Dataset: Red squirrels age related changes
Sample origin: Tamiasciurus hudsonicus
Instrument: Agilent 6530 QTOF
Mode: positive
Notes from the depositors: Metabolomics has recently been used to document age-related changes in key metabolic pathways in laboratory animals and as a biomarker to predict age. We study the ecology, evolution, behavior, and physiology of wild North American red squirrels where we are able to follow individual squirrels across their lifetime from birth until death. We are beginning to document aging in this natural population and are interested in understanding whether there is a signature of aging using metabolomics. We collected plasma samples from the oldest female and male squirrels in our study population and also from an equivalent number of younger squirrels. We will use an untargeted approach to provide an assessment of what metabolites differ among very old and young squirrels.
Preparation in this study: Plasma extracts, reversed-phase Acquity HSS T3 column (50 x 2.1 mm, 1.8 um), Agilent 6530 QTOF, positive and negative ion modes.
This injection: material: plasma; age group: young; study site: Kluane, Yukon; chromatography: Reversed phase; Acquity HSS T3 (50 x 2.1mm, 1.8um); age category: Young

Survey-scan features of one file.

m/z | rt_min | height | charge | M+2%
604.317 | 22.76 | 7.4e3 | 1 | 48
698.440 | 22.76 | 6.5e3 | - | -
532.346 | 22.76 | 6.4e3 | - | -
710.441 | 22.76 | 6.2e3 | 1 | -
842.556 | 22.76 | 6.1e3 | 1 | -
569.364 | 22.76 | 5.5e3 | - | -
648.429 | 22.76 | 5.5e3 | - | -
728.443 | 22.76 | 5.2e3 | 1 | -
699.449 | 22.76 | 5.0e3 | - | -
570.363 | 22.76 | 4.4e3 | - | -
860.540 | 22.76 | 4.0e3 | 1 | -
301.217 | 22.76 | 4.0e3 | - | -
472.816 | 22.76 | 3.8e3 | - | -
473.327 | 22.76 | 3.3e3 | - | -
853.543 | 22.76 | 3.3e3 | - | -
866.528 | 22.76 | 3.1e3 | - | -
707.664 | 22.76 | 3.1e3 | - | -
672.421 | 22.77 | 1.4e4 | 1 | -
556.364 | 22.77 | 1.2e4 | 1 | 26
362.191 | 22.77 | 1.2e4 | - | -
670.409 | 22.77 | 1.1e4 | 1 | -
708.430 | 22.77 | 1.1e4 | 1 | -
309.241 | 22.77 | 9.9e3 | - | -
455.320 | 22.77 | 9.3e3 | 1 | -
868.564 | 22.77 | 8.9e3 | 1 | -
376.172 | 22.77 | 8.8e3 | 1 | -
369.350 | 22.77 | 7.8e3 | - | -
434.790 | 22.77 | 7.3e3 | - | -
443.315 | 22.77 | 6.6e3 | 1 | -
588.346 | 22.77 | 5.2e3 | - | -
648.434 | 22.77 | 5.0e3 | - | -
704.448 | 22.77 | 4.6e3 | 1 | -
640.369 | 22.77 | 4.6e3 | - | -
874.575 | 22.77 | 4.5e3 | - | -
467.207 | 22.77 | 4.2e3 | - | -
726.446 | 22.77 | 4.1e3 | - | -
651.435 | 22.77 | 4.0e3 | - | -
860.532 | 22.77 | 4.0e3 | 1 | -
336.256 | 22.77 | 3.9e3 | - | -
688.452 | 22.77 | 3.9e3 | - | -
611.420 | 22.77 | 3.6e3 | - | -
707.452 | 22.77 | 3.6e3 | - | -
886.546 | 22.77 | 3.2e3 | - | -
689.443 | 22.77 | 3.1e3 | - | -
645.414 | 22.77 | 3.1e3 | - | -
559.376 | 22.77 | 3.0e3 | - | -
271.242 | 22.78 | 1.5e4 | 1 | -
335.168 | 22.78 | 1.3e4 | 1 | -
631.452 | 22.78 | 1.0e4 | - | -
330.164 | 22.78 | 6.7e3 | - | -
294.671 | 22.78 | 6.4e3 | - | -
650.436 | 22.78 | 5.3e3 | - | -
605.432 | 22.78 | 4.0e3 | 1 | -
610.412 | 22.78 | 4.0e3 | - | -
421.331 | 22.78 | 3.7e3 | - | -
465.334 | 22.78 | 3.0e3 | - | -
325.211 | 22.78 | 1.3e4 | - | -
753.451 | 22.78 | 6.5e3 | 1 | -
160.101 | 22.78 | 5.9e3 | - | -
485.357 | 22.78 | 5.7e3 | - | -
363.192 | 22.78 | 5.0e3 | - | -
365.200 | 22.78 | 4.7e3 | - | -
341.166 | 22.78 | 4.6e3 | - | -
621.421 | 22.78 | 4.6e3 | - | -
180.615 | 22.78 | 3.9e3 | - | -
360.218 | 22.78 | 3.6e3 | - | -
479.342 | 22.78 | 3.5e3 | - | -
427.227 | 22.78 | 3.3e3 | - | -
477.355 | 22.79 | 1.4e4 | 1 | -
323.256 | 22.79 | 6.5e3 | - | -
445.327 | 22.79 | 3.4e3 | - | -
457.339 | 22.80 | 2.0e4 | 1 | 20
365.267 | 22.80 | 9.3e3 | - | -
665.435 | 22.80 | 4.6e3 | - | -
288.232 | 22.80 | 3.8e3 | - | -
429.307 | 22.80 | 3.5e3 | - | -
679.455 | 22.80 | 3.3e3 | - | -
493.338 | 22.80 | 3.2e3 | - | -
627.425 | 22.80 | 3.1e3 | - | -
810.553 | 22.80 | 3.1e3 | - | -
817.675 | 22.81 | 2.0e4 | 1 | 17
545.399 | 22.81 | 1.3e4 | - | -
501.376 | 22.81 | 1.2e4 | - | -
633.459 | 22.81 | 1.2e4 | 1 | -
366.195 | 22.81 | 1.1e4 | 1 | -
589.429 | 22.81 | 1.0e4 | 1 | 27
721.503 | 22.81 | 5.7e3 | - | -
765.531 | 22.81 | 4.9e3 | - | -
587.428 | 22.81 | 4.3e3 | - | -
809.561 | 22.81 | 4.2e3 | - | -
722.488 | 22.81 | 3.4e3 | - | -
321.240 | 22.81 | 3.3e3 | - | -
163.147 | 22.82 | 1.3e4 | - | -
475.339 | 22.82 | 1.1e4 | 1 | -
217.195 | 22.82 | 9.5e3 | - | -
149.132 | 22.82 | 8.8e3 | - | -
191.180 | 22.82 | 7.3e3 | - | -
718.463 | 22.82 | 4.8e3 | 1 | -
177.163 | 22.82 | 4.1e3 | - | -
367.287 | 22.82 | 3.5e3 | - | -
203.178 | 22.82 | 3.3e3 | - | -
511.350 | 22.82 | 3.0e3 | - | -
488.312 | 22.83 | 2.0e4 | - | -
530.358 | 22.83 | 1.7e4 | - | -
713.448 | 22.83 | 7.5e3 | - | -
182.970 | 22.83 | 5.2e3 | - | -
481.344 | 22.83 | 3.2e3 | - | -
447.344 | 22.83 | 7.2e3 | - | -
223.169 | 22.83 | 6.2e3 | - | -
252.642 | 22.83 | 5.9e3 | - | -
167.010 | 22.83 | 3.5e3 | - | -
496.342 | 22.84 | 1.7e4 | - | -
145.954 | 22.84 | 1.6e4 | - | -
99.969 | 22.84 | 1.5e4 | - | -
288.670 | 22.84 | 1.5e4 | 2 | -
140.995 | 22.84 | 1.3e4 | - | -
141.959 | 22.84 | 1.0e4 | - | -
453.335 | 22.84 | 9.3e3 | - | -
583.373 | 22.84 | 6.2e3 | - | -
101.965 | 22.84 | 5.2e3 | - | -
142.990 | 22.84 | 4.8e3 | - | -
557.360 | 22.84 | 3.8e3 | - | -
116.986 | 22.84 | 3.7e3 | - | -
428.789 | 22.84 | 3.3e3 | - | -
349.274 | 22.84 | 3.1e3 | - | -
451.334 | 22.84 | 3.0e3 | - | -
405.301 | 22.85 | 5.1e3 | - | -
767.460 | 22.86 | 1.6e4 | 1 | 25
654.602 | 22.86 | 4.2e3 | - | -
377.302 | 22.87 | 1.4e4 | 1 | -
696.428 | 22.87 | 8.3e3 | 1 | -
423.342 | 22.87 | 4.7e3 | - | -
520.353 | 22.88 | 1.3e4 | 1 | -
633.467 | 22.88 | 1.1e4 | 1 | 43
471.339 | 22.88 | 1.0e4 | - | -
337.233 | 22.88 | 9.7e3 | - | -
854.553 | 22.88 | 9.1e3 | - | -
341.202 | 22.88 | 9.1e3 | - | -
722.444 | 22.88 | 7.8e3 | - | -
822.583 | 22.88 | 6.9e3 | 1 | -
598.387 | 22.88 | 6.8e3 | - | -
531.361 | 22.88 | 6.5e3 | - | -
632.451 | 22.88 | 5.4e3 | - | -
674.429 | 22.88 | 5.2e3 | - | -
425.225 | 22.88 | 4.8e3 | - | -
680.618 | 22.88 | 4.7e3 | - | -
479.360 | 22.88 | 4.6e3 | - | -
754.466 | 22.88 | 4.3e3 | - | -
853.542 | 22.88 | 3.9e3 | - | -
760.476 | 22.88 | 3.6e3 | - | -
274.674 | 22.88 | 3.5e3 | - | -
305.244 | 22.88 | 3.4e3 | - | -
662.447 | 22.88 | 3.4e3 | - | -
866.542 | 22.88 | 3.0e3 | - | -
253.650 | 22.88 | 3.0e3 | - | -
379.281 | 22.88 | 1.8e4 | - | -
542.325 | 22.88 | 1.6e4 | - | -
678.468 | 22.88 | 1.4e4 | 1 | 20
700.453 | 22.88 | 1.4e4 | - | -
393.221 | 22.88 | 1.1e4 | - | -
301.213 | 22.88 | 1.1e4 | - | -
356.191 | 22.88 | 1.1e4 | 1 | 17
352.201 | 22.88 | 9.8e3 | - | -
464.366 | 22.88 | 8.1e3 | - | -
416.224 | 22.88 | 7.3e3 | - | -
673.410 | 22.88 | 7.1e3 | - | -
495.354 | 22.88 | 6.5e3 | - | -
399.223 | 22.88 | 6.5e3 | - | -
497.348 | 22.88 | 6.5e3 | - | -
626.454 | 22.88 | 5.7e3 | - | -
370.217 | 22.88 | 5.2e3 | - | -
615.442 | 22.88 | 5.1e3 | - | -
338.197 | 22.88 | 5.0e3 | - | -
493.344 | 22.88 | 4.7e3 | 1 | -
573.408 | 22.88 | 4.6e3 | - | -
563.395 | 22.88 | 4.5e3 | - | -
406.179 | 22.88 | 4.0e3 | - | -
691.457 | 22.88 | 4.0e3 | 1 | -
647.443 | 22.88 | 3.9e3 | - | -
804.561 | 22.88 | 3.8e3 | - | -
661.449 | 22.88 | 3.7e3 | - | -
501.358 | 22.88 | 3.7e3 | - | -
481.353 | 22.88 | 3.7e3 | - | -
607.440 | 22.88 | 3.6e3 | - | -
617.446 | 22.88 | 3.6e3 | - | -
811.540 | 22.88 | 3.6e3 | - | -
649.441 | 22.88 | 3.5e3 | - | -
321.243 | 22.88 | 3.5e3 | - | -
882.570 | 22.88 | 3.3e3 | - | -
636.449 | 22.88 | 3.3e3 | - | -
689.475 | 22.88 | 3.3e3 | - | -
421.313 | 22.88 | 3.3e3 | - | -
327.222 | 22.88 | 3.2e3 | - | -
894.555 | 22.88 | 3.1e3 | - | -
826.523 | 22.88 | 3.0e3 | - | -
523.361 | 22.89 | 1.8e4 | - | -
574.389 | 22.89 | 1.8e4 | - | -
812.541 | 22.89 | 1.4e4 | 1 | -
331.263 | 22.89 | 1.1e4 | - | -
307.264 | 22.89 | 1.1e4 | - | -
712.453 | 22.89 | 1.0e4 | - | -
599.397 | 22.89 | 9.2e3 | - | -
727.461 | 22.89 | 8.9e3 | - | -
284.294 | 22.89 | 8.4e3 | - | -
369.211 | 22.89 | 7.9e3 | - | -
306.276 | 22.89 | 7.4e3 | - | -
363.184 | 22.89 | 6.8e3 | - | -
345.213 | 22.89 | 6.7e3 | - | -
714.454 | 22.89 | 5.2e3 | - | -
690.469 | 22.89 | 5.2e3 | - | -
750.497 | 22.89 | 4.6e3 | 1 | -
710.440 | 22.89 | 4.4e3 | - | -
808.557 | 22.89 | 4.2e3 | - | -
616.427 | 22.89 | 3.4e3 | - | -
549.389 | 22.89 | 3.4e3 | - | -
729.466 | 22.89 | 3.3e3 | - | -
655.421 | 22.89 | 3.2e3 | - | -
703.511 | 22.89 | 3.0e3 | - | -
557.381 | 22.90 | 9.5e3 | - | -
168.614 | 22.90 | 8.0e3 | - | -
771.457 | 22.90 | 6.2e3 | - | -
353.241 | 22.90 | 6.0e3 | - | -
553.416 | 22.90 | 4.9e3 | - | -
461.332 | 22.90 | 3.3e3 | - | -
564.396 | 22.90 | 3.2e3 | - | -
99.969 | 22.92 | 1.1e4 | - | -
837.595 | 22.92 | 8.9e3 | - | -
142.990 | 22.92 | 4.7e3 | - | -
145.954 | 22.93 | 1.3e4 | - | -
186.981 | 22.93 | 1.2e4 | - | -
140.995 | 22.93 | 1.0e4 | - | -
437.779 | 22.93 | 3.5e3 | - | -
167.011 | 22.93 | 3.2e3 | - | -
419.314 | 22.94 | 1.4e4 | 1 | -
57.071 | 22.94 | 4.0e3 | - | -
71.086 | 22.94 | 3.2e3 | - | -
657.417 | 22.95 | 1.5e4 | 1 | -
493.379 | 22.95 | 1.1e4 | - | -
607.451 | 22.95 | 7.7e3 | 1 | -
624.406 | 22.95 | 6.5e3 | - | -
423.317 | 22.95 | 5.9e3 | - | -
558.389 | 22.95 | 4.9e3 | - | -
779.538 | 22.95 | 4.1e3 | - | -
447.330 | 22.95 | 3.9e3 | - | -
655.416 | 22.95 | 3.8e3 | - | -
768.488 | 22.95 | 3.1e3 | - | -
867.595 | 22.95 | 3.0e3 | - | -
497.357 | 22.96 | 2.0e4 | 1 | 15
378.204 | 22.96 | 1.9e4 | - | -
542.326 | 22.96 | 1.5e4 | - | -
854.553 | 22.96 | 1.5e4 | 1 | -
870.580 | 22.96 | 1.4e4 | 1 | -
905.756 | 22.96 | 1.3e4 | 1 | -
549.383 | 22.96 | 1.2e4 | - | -
613.441 | 22.96 | 1.2e4 | - | -
615.454 | 22.96 | 1.2e4 | 1 | -
520.344 | 22.96 | 1.1e4 | - | -
850.531 | 22.96 | 1.0e4 | 1 | 82
507.366 | 22.96 | 9.3e3 | - | -
341.182 | 22.96 | 9.3e3 | - | -
467.208 | 22.96 | 9.3e3 | - | -
923.707 | 22.96 | 9.3e3 | 1 | 36
816.570 | 22.96 | 9.1e3 | - | -
832.562 | 22.96 | 9.0e3 | 1 | -
561.387 | 22.96 | 8.8e3 | 1 | -
339.281 | 22.96 | 8.7e3 | - | -
379.206 | 22.96 | 8.4e3 | - | -
451.241 | 22.96 | 8.3e3 | 1 | -
903.742 | 22.96 | 7.8e3 | 1 | -
301.216 | 22.96 | 7.7e3 | - | -
860.562 | 22.96 | 7.7e3 | - | -
560.382 | 22.96 | 7.4e3 | - | -
868.570 | 22.96 | 7.2e3 | 1 | -
659.432 | 22.96 | 6.9e3 | 1 | -
579.414 | 22.96 | 6.8e3 | 1 | -
617.466 | 22.96 | 6.7e3 | - | -
600.403 | 22.96 | 6.5e3 | - | -
267.267 | 22.96 | 6.5e3 | - | -
931.703 | 22.96 | 6.3e3 | 1 | 46
521.369 | 22.96 | 6.3e3 | - | -
682.633 | 22.96 | 6.2e3 | - | -
691.481 | 22.96 | 6.1e3 | - | -
491.358 | 22.96 | 5.8e3 | - | -
807.571 | 22.96 | 5.6e3 | - | -
728.471 | 22.96 | 5.4e3 | - | -
435.340 | 22.96 | 5.2e3 | - | -
853.724 | 22.96 | 5.1e3 | 1 | 65
929.715 | 22.96 | 5.1e3 | 1 | -
701.537 | 22.96 | 5.1e3 | - | -
432.194 | 22.96 | 5.1e3 | - | -
896.560 | 22.96 | 4.8e3 | 1 | -
602.436 | 22.96 | 4.8e3 | - | -
305.243 | 22.96 | 4.7e3 | - | -
780.548 | 22.96 | 4.7e3 | 1 | 59
463.349 | 22.96 | 4.5e3 | - | -
167.070 | 22.96 | 4.3e3 | - | -
729.481 | 22.96 | 4.2e3 | - | -
668.444 | 22.96 | 4.2e3 | - | -
645.434 | 22.96 | 4.2e3 | - | -
735.520 | 22.96 | 4.1e3 | - | -
849.586 | 22.96 | 4.1e3 | - | -
687.502 | 22.96 | 4.1e3 | - | -
480.347 | 22.96 | 3.9e3 | - | -
845.572 | 22.96 | 3.9e3 | - | -
874.562 | 22.96 | 3.9e3 | - | -
661.461 | 22.96 | 3.9e3 | 1 | -
895.708 | 22.96 | 3.8e3 | 1 | -
743.463 | 22.96 | 3.7e3 | - | -
693.459 | 22.96 | 3.6e3 | - | -
907.740 | 22.96 | 3.5e3 | - | -
969.790 | 22.96 | 3.5e3 | - | -
459.345 | 22.96 | 3.5e3 | - | -
858.753 | 22.96 | 3.5e3 | - | -
509.363 | 22.96 | 3.4e3 | - | -
786.555 | 22.96 | 3.4e3 | - | -
618.458 | 22.96 | 3.4e3 | - | -
857.755 | 22.96 | 3.4e3 | - | -
716.460 | 22.96 | 3.4e3 | - | -
682.437 | 22.96 | 3.4e3 | - | -
473.347 | 22.96 | 3.3e3 | - | -
826.528 | 22.96 | 3.3e3 | - | -
804.546 | 22.96 | 3.3e3 | - | -
702.531 | 22.96 | 3.3e3 | - | -
669.453 | 22.96 | 3.2e3 | - | -
692.476 | 22.96 | 3.1e3 | - | -
839.693 | 22.96 | 3.1e3 | - | -
683.443 | 22.96 | 3.1e3 | - | -
898.574 | 22.96 | 3.0e3 | - | -
828.539 | 22.97 | 1.6e4 | 1 | -
736.456 | 22.97 | 1.3e4 | 1 | 28
856.567 | 22.97 | 1.2e4 | 1 | -
614.440 | 22.97 | 1.1e4 | - | -
519.351 | 22.97 | 1.0e4 | - | -
383.309 | 22.97 | 9.2e3 | - | -
471.361 | 22.97 | 8.7e3 | - | -
806.556 | 22.97 | 8.2e3 | - | -
625.436 | 22.97 | 8.1e3 | - | -
868.564 | 22.97 | 7.7e3 | 1 | -
559.409 | 22.97 | 7.1e3 | - | -
368.207 | 22.97 | 6.8e3 | - | -
515.387 | 22.97 | 6.4e3 | - | -
714.469 | 22.97 | 6.4e3 | - | -
808.553 | 22.97 | 6.3e3 | - | -
384.205 | 22.97 | 6.3e3 | - | -
643.424 | 22.97 | 6.1e3 | 1 | -
265.252 | 22.97 | 6.1e3 | - | -
427.337 | 22.97 | 5.8e3 | - | -
646.454 | 22.97 | 5.1e3 | - | -
764.513 | 22.97 | 4.9e3 | - | -
541.386 | 22.97 | 4.9e3 | - | -
481.359 | 22.97 | 4.7e3 | - | -
619.447 | 22.97 | 4.5e3 | 1 | -
796.517 | 22.97 | 4.3e3 | - | -
892.554 | 22.97 | 4.1e3 | 1 | -
927.732 | 22.97 | 3.7e3 | 1 | -
772.499 | 22.97 | 3.7e3 | - | -
591.452 | 22.97 | 3.4e3 | - | -
537.391 | 22.97 | 3.3e3 | - | -
449.338 | 22.97 | 3.3e3 | - | -
606.451 | 22.97 | 3.2e3 | - | -
341.302 | 22.97 | 3.2e3 | - | -
641.420 | 22.97 | 3.1e3 | - | -
399.284 | 22.97 | 3.1e3 | - | -
744.481 | 22.97 | 3.1e3 | - | -
876.735 | 22.97 | 3.1e3 | - | -
642.401 | 22.97 | 3.0e3 | - | -
337.270 | 22.98 | 1.9e4 | 1 | -
878.560 | 22.98 | 8.3e3 | - | -
451.336 | 22.98 | 7.5e3 | - | -
410.215 | 22.98 | 6.6e3 | - | -
384.209 | 22.98 | 6.1e3 | - | -
894.570 | 22.98 | 5.4e3 | - | -
876.546 | 22.98 | 5.3e3 | - | -
432.197 | 22.98 | 4.7e3 | - | -
589.451 | 22.98 | 4.2e3 | - | -
881.563 | 22.98 | 3.8e3 | - | -
673.418 | 22.98 | 3.7e3 | - | -
663.471 | 22.98 | 3.7e3 | - | -
866.561 | 22.98 | 3.2e3 | - | -
472.358 | 22.98 | 3.1e3 | - | -
182.964 | 22.98 | 5.4e3 | - | -
882.571 | 22.98 | 5.4e3 | 1 | 63
436.808 | 22.98 | 5.1e3 | - | -
485.358 | 22.98 | 4.9e3 | - | -
792.543 | 22.98 | 4.0e3 | - | -
465.362 | 22.98 | 3.5e3 | - | -
181.621 | 22.98 | 3.2e3 | - | -
295.678 | 22.99 | 4.2e3 | - | -
726.474 | 22.99 | 3.1e3 | - | -
517.362 | 23.00 | 8.6e3 | - | -
349.272 | 23.00 | 6.7e3 | - | -
379.291 | 23.00 | 4.2e3 | - | -
519.367 | 23.01 | 1.0e4 | - | -
261.221 | 23.01 | 9.9e3 | - | -
520.352 | 23.01 | 6.3e3 | - | -
389.200 | 23.01 | 3.2e3 | - | -
166.101 | 23.02 | 1.2e4 | 2 | -
565.408 | 23.02 | 8.0e3 | - | -
395.223 | 23.02 | 3.1e3 | - | -
619.473 | 23.03 | 5.0e3 | - | -
